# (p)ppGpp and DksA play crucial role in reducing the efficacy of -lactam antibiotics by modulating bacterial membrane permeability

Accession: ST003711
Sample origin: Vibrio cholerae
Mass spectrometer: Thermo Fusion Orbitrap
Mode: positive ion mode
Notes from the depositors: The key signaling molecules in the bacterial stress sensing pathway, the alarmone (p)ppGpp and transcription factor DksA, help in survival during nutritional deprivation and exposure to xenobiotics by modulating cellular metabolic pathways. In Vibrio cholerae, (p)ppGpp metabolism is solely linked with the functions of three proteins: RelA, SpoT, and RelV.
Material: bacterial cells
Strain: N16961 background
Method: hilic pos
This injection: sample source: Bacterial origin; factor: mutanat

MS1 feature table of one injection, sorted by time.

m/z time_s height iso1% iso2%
368.2415 251 8.2e3 - -
530.6292 251 6.8e3 - -
462.8167 251 6.7e3 - -
423.6657 251 6.3e3 - -
187.1264 251 6.0e3 - -
850.5516 251 5.2e3 - -
218.1540 251 5.0e3 - -
572.6139 251 5.0e3 - -
232.9016 252 4.6e4 - -
306.8342 252 3.8e4 - -
268.8782 252 3.6e4 - -
216.9276 252 2.9e4 - -
202.1438 252 2.2e4 - -
178.9717 252 2.1e4 - -
308.8317 252 2.1e4 - -
382.7641 252 1.9e4 - -
364.7928 252 1.6e4 - -
350.9282 252 1.5e4 - -
252.9043 252 1.5e4 - -
270.8757 252 1.4e4 - -
366.7903 252 1.4e4 - -
196.9438 252 1.4e4 - -
456.6968 252 1.3e4 - -
388.8842 252 1.3e4 - -
82.0527 252 1.3e4 - -
234.8997 252 1.2e4 - -
437.6424 252 1.2e4 - -
292.8576 252 1.2e4 - -
584.4021 252 1.1e4 48 -
505.1836 252 1.1e4 - -
440.7227 252 1.0e4 - -
174.1277 252 1.0e4 - -
137.0652 252 9.5e3 - -
334.9543 252 9.1e3 - -
454.6994 252 8.9e3 - -
198.0074 252 8.9e3 - -
839.2888 252 8.7e3 - -
438.7254 252 8.4e3 - -
502.2437 252 8.3e3 - -
326.8370 252 7.8e3 - -
701.4096 252 7.8e3 - -
868.5225 252 7.8e3 - -
588.5880 252 7.6e3 - -
410.8663 252 7.6e3 - -
590.5853 252 7.0e3 - -
458.6942 252 6.7e3 - -
384.7618 252 6.6e3 - -
282.0488 252 6.5e3 - -
254.9017 252 6.5e3 - -
574.6112 252 6.0e3 - -
350.8163 252 5.9e3 - -
514.6555 252 5.9e3 - -
484.7987 252 5.8e3 - -
348.8189 252 5.8e3 - -
419.6712 252 5.8e3 - -
606.5591 252 5.7e3 - -
604.5620 252 5.6e3 - -
200.9537 252 5.5e3 - -
662.5205 252 5.1e3 - -
205.0859 252 5.0e3 - -
75.0999 252 4.8e3 - -
920.3636 252 4.5e3 - -
310.8297 252 4.4e3 - -
945.2871 252 4.2e3 - -
470.5792 254 2.6e4 - -
525.2809 254 9.4e3 - -
309.2273 254 9.0e3 - -
722.5097 254 7.2e3 - -
195.1227 254 6.6e3 - -
188.1281 254 6.0e3 - -
184.1444 254 5.6e3 - -
451.1731 254 5.4e3 - -
442.7203 254 5.2e3 - -
926.3548 254 5.1e3 - -
151.0965 254 4.4e3 - -
137.0459 256 5.5e4 - -
376.2596 256 5.4e4 19 -
138.0663 256 4.2e4 - -
414.2154 256 3.7e4 34 -
434.3127 256 3.4e4 - -
754.9260 256 2.5e4 - -
773.8581 256 2.2e4 - -
775.8551 256 2.2e4 - -
796.7846 256 2.1e4 - -
756.9228 256 2.0e4 - -
777.8523 256 1.9e4 - -
798.7819 256 1.9e4 - -
794.7876 256 1.8e4 - -
415.2116 256 1.5e4 - -
758.9200 256 1.4e4 - -
421.3176 256 1.2e4 - -
800.7790 256 1.2e4 - -
842.6376 256 1.1e4 - -
866.5253 256 9.9e3 - -
453.1677 256 9.8e3 - -
564.3380 256 9.0e3 - -
799.7428 256 8.7e3 - -
664.4574 256 8.6e3 - -
862.5310 256 8.3e3 - -
782.8079 256 7.5e3 - -
248.0972 256 6.9e3 - -
175.0017 256 6.5e3 - -
823.7058 256 5.4e3 - -
891.4494 256 4.3e3 - -
353.2224 258 2.7e4 - -
681.4837 258 1.6e4 35 -
490.2648 258 1.6e4 - -
843.5989 258 1.3e4 - -
815.7167 258 1.2e4 - -
354.2851 258 9.3e3 - -
436.2543 258 7.9e3 - -
883.4601 258 7.5e3 - -
899.4342 258 6.5e3 - -
834.6492 258 5.4e3 - -
72.0809 258 5.3e3 - -
550.6288 258 5.1e3 - -
482.4052 258 4.8e3 - -
286.1762 258 4.8e3 - -
153.1274 258 4.6e3 - -
338.3418 258 4.6e3 - -
131.1180 258 4.4e3 - -
467.1681 258 4.3e3 - -
172.0945 259 9.8e3 - -
826.6638 259 8.5e3 - -
169.0760 259 4.8e3 - -
262.1802 259 4.5e3 - -
310.2224 259 4.3e3 - -
94.0653 261 1.9e4 - -
536.1655 261 1.8e4 - -
188.0684 261 1.4e4 - -
847.5932 261 8.8e3 - -
148.0969 261 8.5e3 - -
820.6724 261 8.0e3 - -
215.1254 261 7.4e3 - -
376.6781 261 7.2e3 - -
389.0951 261 6.6e3 - -
263.1391 261 5.5e3 - -
869.4837 261 4.7e3 - -
925.3194 261 4.7e3 - -
948.2451 261 4.6e3 - -
372.2494 263 4.3e4 17 -
334.6934 263 3.2e4 - -
680.4802 263 3.1e4 - -
277.0619 263 2.8e4 - -
322.2953 263 2.7e4 - -
410.2053 263 1.6e4 - -
430.3026 263 1.5e4 - -
332.3313 263 1.2e4 - -
863.5672 263 9.2e3 - -
394.2314 263 8.3e3 - -
491.2682 263 5.6e3 - -
848.5540 263 5.1e3 - -
299.0439 263 4.4e3 - -
239.1060 265 5.1e4 - -
394.6493 265 2.7e4 - -
468.5819 265 2.5e4 - -
246.7840 265 2.2e4 - -
322.7140 265 2.1e4 - -
402.2125 265 1.7e4 - -
534.2911 265 9.3e3 - -
497.5984 265 8.9e3 - -
903.4290 265 8.2e3 - -
388.9505 265 5.8e3 - -
587.5051 265 5.6e3 - -
171.0917 265 5.6e3 - -
493.6037 265 5.3e3 - -
412.6206 267 2.5e4 - -
392.6520 267 1.6e4 - -
315.0178 267 1.3e4 - -
116.0529 267 8.5e3 - -
759.2223 267 7.9e3 - -
694.3743 267 7.9e3 - -
456.6026 267 7.3e3 - -
764.5439 267 6.7e3 - -
289.1872 267 6.4e3 - -
178.1339 267 5.8e3 - -
116.0166 267 5.5e3 - -
169.0374 267 5.3e3 - -
100.0758 267 5.3e3 - -
224.1129 267 5.2e3 - -
992.1020 267 4.7e3 - -
134.0635 267 4.7e3 - -
818.6750 267 4.7e3 - -
988.1076 267 4.5e3 - -
198.1852 267 4.4e3 - -
336.6907 268 4.5e4 - -
262.7580 268 4.4e4 - -
244.7869 268 2.1e4 - -
280.0967 268 9.3e3 - -
990.1048 268 5.8e3 - -
474.5740 268 5.5e3 - -
204.0867 268 5.1e3 - -
556.4913 268 5.0e3 - -
298.7257 268 4.5e3 - -
974.1305 268 4.5e3 - -
88.0758 270 2.8e4 - -
315.2392 270 2.1e4 - -
96.9219 270 1.7e4 - -
260.1428 270 1.1e4 - -
409.2717 270 6.5e3 - -
224.7931 270 4.6e3 - -
277.2651 272 1.1e4 - -
251.2047 272 6.9e3 - -
274.2458 272 5.9e3 - -
215.8446 272 5.5e3 - -
509.5776 272 4.3e3 - -
211.1805 274 2.6e4 - -
711.5016 274 1.5e4 - -
528.5378 274 1.0e4 - -
302.7456 274 7.2e3 - -
571.5309 274 7.1e3 - -
556.2754 274 6.7e3 - -
294.2906 274 6.5e3 - -
172.8514 274 6.0e3 - -
638.4133 274 5.1e3 - -
450.6107 274 4.9e3 - -
407.9184 274 4.4e3 - -
186.8283 275 2.3e4 - -
260.0532 275 1.4e4 - -
620.4417 275 1.3e4 - -
488.5507 275 1.3e4 - -
176.0916 275 9.3e3 - -
604.4679 275 6.7e3 - -
103.0543 275 5.7e3 - -
548.5065 275 5.5e3 - -
708.3511 275 5.4e3 - -
269.2111 275 5.3e3 - -
764.3490 275 4.8e3 - -
403.1108 275 4.7e3 - -
306.7400 275 4.6e3 - -
118.1227 275 4.6e3 - -
114.8939 277 3.8e4 - -
338.6880 277 3.1e4 - -
410.6233 277 2.8e4 - -
618.4445 277 1.2e4 - -
248.7814 277 1.0e4 - -
158.0812 277 7.7e3 - -
696.3717 277 7.1e3 - -
710.3485 277 6.7e3 - -
315.9306 277 6.1e3 - -
530.5352 277 5.9e3 - -
490.5482 277 5.8e3 - -
690.3800 277 5.5e3 - -
306.3004 277 5.0e3 - -
333.9856 277 4.2e3 - -
373.8893 277 4.2e3 - -
485.3334 279 3.0e4 - -
484.5559 279 1.9e4 - -
305.2687 279 1.9e4 - -
180.1019 279 1.8e4 - -
247.2169 279 1.7e4 - -
523.2893 279 1.3e4 - -
610.1843 279 1.2e4 - -
414.6181 279 1.2e4 - -
454.6052 279 1.1e4 - -
562.4832 279 1.1e4 - -
241.9980 279 1.0e4 - -
634.4183 279 9.9e3 - -
380.6726 279 9.8e3 - -
482.5588 279 9.7e3 - -
253.2274 279 7.3e3 - -
632.4212 279 6.6e3 - -
676.4031 279 6.4e3 - -
678.4003 279 6.3e3 - -
768.3069 279 5.7e3 - -
394.3469 279 5.6e3 - -
587.3695 281 3.7e4 40 -
188.0706 281 2.8e4 - -
308.2432 281 2.7e4 - -
486.5532 281 2.2e4 - -
259.1653 281 1.7e4 - -
208.0137 281 1.5e4 - -
560.4858 281 1.4e4 - -
435.6450 281 8.4e3 - -
507.3153 281 7.5e3 - -
543.3867 281 7.4e3 - -
192.0397 281 5.4e3 - -
738.5283 282 4.1e4 47 -
136.1121 282 3.0e4 - -
716.5227 282 2.7e4 - -
764.5439 282 2.4e4 - -
688.4915 282 2.2e4 38 -
721.5069 282 1.3e4 - -
360.2131 282 1.2e4 - -
466.5847 282 9.6e3 - -
531.4987 282 9.2e3 60 -
636.4157 282 8.1e3 - -
358.2337 282 8.0e3 - -
203.1391 282 6.0e3 - -
540.5174 282 5.7e3 - -
273.8032 282 5.4e3 - -
136.1050 282 5.3e3 - -
205.0972 284 5.6e4 13 -
297.0583 284 1.9e4 - -
692.3770 284 8.3e3 - -
616.4472 284 8.2e3 - -
157.0761 284 7.5e3 - -
263.2493 284 5.3e3 - -
162.0761 286 3.9e4 - -
159.0917 286 2.5e4 - -
188.8252 286 1.5e4 - -
144.0656 286 1.1e4 - -
677.7411 286 8.6e3 - -
292.2200 286 7.7e3 - -
452.3219 286 7.3e3 - -
423.0065 286 5.8e3 - -
323.0582 288 5.7e4 - -
434.3128 288 3.1e4 - -
380.0136 288 1.6e4 - -
543.8527 288 1.5e4 - -
754.9257 288 1.3e4 - -
752.9287 288 1.2e4 - -
344.0369 288 1.0e4 - -
243.0603 288 9.9e3 - -
547.8474 288 8.2e3 - -
601.8113 288 7.2e3 - -
388.3423 288 4.6e3 - -
433.9435 290 2.7e4 - -
482.3352 290 2.6e4 41 -
605.1466 290 1.3e4 - -
619.7828 290 1.2e4 - -
323.0521 290 1.2e4 - -
693.7151 290 8.9e3 - -
282.0834 290 7.1e3 - -
417.9694 290 6.8e3 - -
617.7852 290 6.8e3 - -
605.8061 290 6.0e3 - -
184.0717 290 5.6e3 - -
382.0108 290 5.3e3 - -
362.0089 290 4.9e3 - -
360.0108 291 2.9e4 - -
435.9409 291 1.5e4 - -
258.1700 291 1.1e4 - -
615.4039 291 8.0e3 - -
695.7127 291 7.7e3 - -
460.9624 291 7.4e3 - -
531.8734 291 5.9e3 - -
190.0126 291 5.0e3 - -
479.1873 293 5.5e4 19 -
324.0531 293 4.2e4 - -
395.9875 293 3.5e4 15 45
517.1433 293 3.0e4 - -
194.9456 293 2.4e4 - -
598.4177 293 2.0e4 33 -
545.8499 293 1.7e4 - -
529.8760 293 1.6e4 - -
342.1521 293 1.6e4 - -
216.9277 293 1.2e4 - -
527.8788 293 1.1e4 - -
412.7966 293 1.0e4 - -
308.8317 293 8.2e3 - -
109.0761 293 7.4e3 - -
366.7902 293 7.4e3 - -
270.8756 293 7.1e3 - -
382.7643 293 6.8e3 - -
456.6968 293 6.6e3 - -
320.0393 293 6.3e3 - -
300.0939 293 6.0e3 - -
226.1802 293 5.4e3 - -
372.3191 293 5.0e3 - -
153.0538 293 4.9e3 - -
299.0541 293 4.3e3 - -
306.0810 295 4.9e4 10 -
232.9015 295 2.1e4 - -
306.8342 295 1.5e4 - -
268.8783 295 1.4e4 - -
290.8602 295 1.2e4 - -
285.0960 295 1.0e4 - -
314.9411 295 9.9e3 - -
364.7929 295 9.4e3 - -
406.8451 295 9.2e3 - -
469.9201 295 8.2e3 - -
252.9043 295 8.0e3 - -
324.0591 295 7.2e3 - -
567.1907 295 7.1e3 - -
292.8577 295 7.0e3 - -
636.3737 295 6.8e3 - -
621.7800 295 6.6e3 - -
151.0965 295 5.7e3 - -
471.9174 295 5.6e3 - -
330.9151 297 1.6e4 - -
256.9825 297 1.2e4 - -
404.8477 297 9.5e3 - -
202.1438 297 9.3e3 - -
282.0674 297 8.2e3 - -
480.7776 297 6.4e3 - -
241.0085 297 6.2e3 - -
390.8711 297 5.5e3 - -
440.7227 297 5.2e3 - -
346.2225 297 4.8e3 - -
386.2509 298 5.6e4 - -
205.1183 298 1.2e4 - -
332.9125 298 7.1e3 - -
388.8737 298 7.0e3 - -
168.0655 298 6.4e3 - -
182.1176 298 5.1e3 - -
464.8037 298 4.7e3 - -
243.1829 300 4.1e4 - -
137.0459 300 3.0e4 - -
146.1176 300 2.6e4 - -
